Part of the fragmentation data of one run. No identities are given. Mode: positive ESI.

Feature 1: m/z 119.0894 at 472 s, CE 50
[48.8536, 85] [52.0590, 80] [52.8384, 90] [54.7457, 81]
[62.9145, 87] [73.0842, 100]

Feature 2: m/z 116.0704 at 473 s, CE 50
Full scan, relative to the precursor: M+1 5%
[70.0650, 100] [116.0705, 19]

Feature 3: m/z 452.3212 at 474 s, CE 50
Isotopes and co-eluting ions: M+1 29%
[66.7060, 31] [77.6458, 31] [155.0704, 49] [222.0494, 37]
[228.4293, 100] [331.8785, 37]

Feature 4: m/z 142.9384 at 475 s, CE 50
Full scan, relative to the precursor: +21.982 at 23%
[54.2514, 97] [62.6357, 92] [70.0650, 100] [76.6244, 80]
[137.7144, 91]

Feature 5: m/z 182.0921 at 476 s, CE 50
[52.9121, 44] [91.0542, 68] [136.0754, 100] [162.1459, 44]

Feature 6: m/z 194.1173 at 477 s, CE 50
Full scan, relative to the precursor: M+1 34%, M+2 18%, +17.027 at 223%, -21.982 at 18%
[107.0492, 35] [135.0441, 100] [173.9807, 23] [194.1170, 52]

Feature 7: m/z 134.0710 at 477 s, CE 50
[58.6503, 7] [72.3795, 7] [88.0304, 6] [134.0709, 100]

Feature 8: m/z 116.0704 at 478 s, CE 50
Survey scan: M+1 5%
[70.0650, 100] [116.0705, 20]

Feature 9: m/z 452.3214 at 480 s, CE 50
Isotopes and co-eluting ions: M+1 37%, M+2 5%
[55.2072, 26] [89.0594, 51] [91.5512, 24] [94.3496, 33]
[113.8961, 25] [127.3839, 29] [228.4253, 100] [273.6267, 28]

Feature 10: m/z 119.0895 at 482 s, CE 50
[41.3066, 90] [53.1546, 100] [59.1043, 87] [70.4808, 82]
[83.8766, 89] [101.7439, 85]

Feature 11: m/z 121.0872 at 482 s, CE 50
[57.0337, 19] [74.0787, 47] [93.0703, 16] [104.0578, 51]
[121.0838, 100]

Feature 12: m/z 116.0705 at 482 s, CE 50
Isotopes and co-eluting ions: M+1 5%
[70.0650, 100] [116.0705, 20]

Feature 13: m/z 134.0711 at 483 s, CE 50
[43.1911, 7] [44.0495, 7] [50.5297, 7] [50.9354, 7]
[53.6920, 6] [123.6070, 8] [134.0709, 100]

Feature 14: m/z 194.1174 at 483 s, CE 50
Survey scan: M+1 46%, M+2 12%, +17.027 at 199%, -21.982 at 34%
[53.0301, 29] [58.0651, 37] [61.9726, 37] [135.0443, 100]
[194.1177, 56]

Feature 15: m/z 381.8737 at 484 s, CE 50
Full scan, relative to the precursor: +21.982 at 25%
[54.0485, 91] [64.0142, 96] [92.0860, 100] [226.1573, 90]

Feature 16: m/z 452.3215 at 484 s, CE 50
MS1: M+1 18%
[89.0598, 100] [194.2000, 59] [340.0476, 61] [410.7678, 56]
[413.8749, 61] [417.7853, 62]

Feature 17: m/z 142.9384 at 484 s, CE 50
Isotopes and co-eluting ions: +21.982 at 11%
[57.1755, 95] [65.8948, 99] [98.9225, 100]

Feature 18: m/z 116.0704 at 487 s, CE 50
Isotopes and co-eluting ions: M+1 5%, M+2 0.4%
[70.0650, 100] [116.0705, 20]

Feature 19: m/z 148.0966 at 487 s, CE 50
[44.0494, 36] [52.0432, 37] [75.9837, 44] [84.0445, 100]

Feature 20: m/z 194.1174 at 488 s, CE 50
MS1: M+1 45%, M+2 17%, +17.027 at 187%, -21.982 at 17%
[45.6790, 23] [68.5422, 18] [107.0492, 30] [135.0442, 100]
[165.3493, 18] [194.1166, 20]

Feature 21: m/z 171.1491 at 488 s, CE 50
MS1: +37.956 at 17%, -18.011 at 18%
[73.5459, 99] [84.0846, 87] [142.2714, 97] [152.2855, 100]

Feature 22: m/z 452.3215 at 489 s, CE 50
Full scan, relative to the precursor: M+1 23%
[50.4792, 19] [53.2659, 21] [54.5215, 21] [55.1554, 20]
[155.0715, 26] [213.0782, 25] [228.4100, 100] [333.9272, 23]

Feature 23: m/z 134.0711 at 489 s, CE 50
[48.1613, 8] [84.2904, 7] [112.7624, 7] [134.0711, 100]

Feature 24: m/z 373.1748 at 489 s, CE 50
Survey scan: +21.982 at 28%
[63.9808, 100] [77.0635, 89] [342.0992, 85] [348.9290, 92]

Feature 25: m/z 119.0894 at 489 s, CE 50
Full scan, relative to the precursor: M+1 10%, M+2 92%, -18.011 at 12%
[54.2579, 73] [73.0838, 100] [101.4453, 68]

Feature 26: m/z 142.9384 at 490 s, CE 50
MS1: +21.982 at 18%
[64.2468, 78] [67.7910, 80] [67.9770, 84] [93.6066, 100]
[97.8177, 97]

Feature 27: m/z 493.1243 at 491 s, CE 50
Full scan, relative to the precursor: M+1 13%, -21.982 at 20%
[55.4686, 33] [66.9100, 28] [84.0808, 36] [228.4180, 100]
[353.2496, 31]

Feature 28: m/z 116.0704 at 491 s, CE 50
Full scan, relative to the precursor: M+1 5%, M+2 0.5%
[70.0650, 100] [116.0705, 22]

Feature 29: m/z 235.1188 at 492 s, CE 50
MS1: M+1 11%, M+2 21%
[70.0651, 46] [77.8865, 18] [110.0708, 100] [194.8975, 15]
[235.1207, 84]

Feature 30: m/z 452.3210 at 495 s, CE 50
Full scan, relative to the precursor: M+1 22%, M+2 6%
[54.7913, 8] [57.5071, 8] [94.9092, 10] [139.4693, 8]
[228.4175, 100] [241.5932, 8]

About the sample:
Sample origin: Escherichia coli
Instrument: Thermo Orbitrap Exploris 240
Strain: clinical isolate
Time: 4 h
Dose: 4x MIC
Material: culture supernatant
Study: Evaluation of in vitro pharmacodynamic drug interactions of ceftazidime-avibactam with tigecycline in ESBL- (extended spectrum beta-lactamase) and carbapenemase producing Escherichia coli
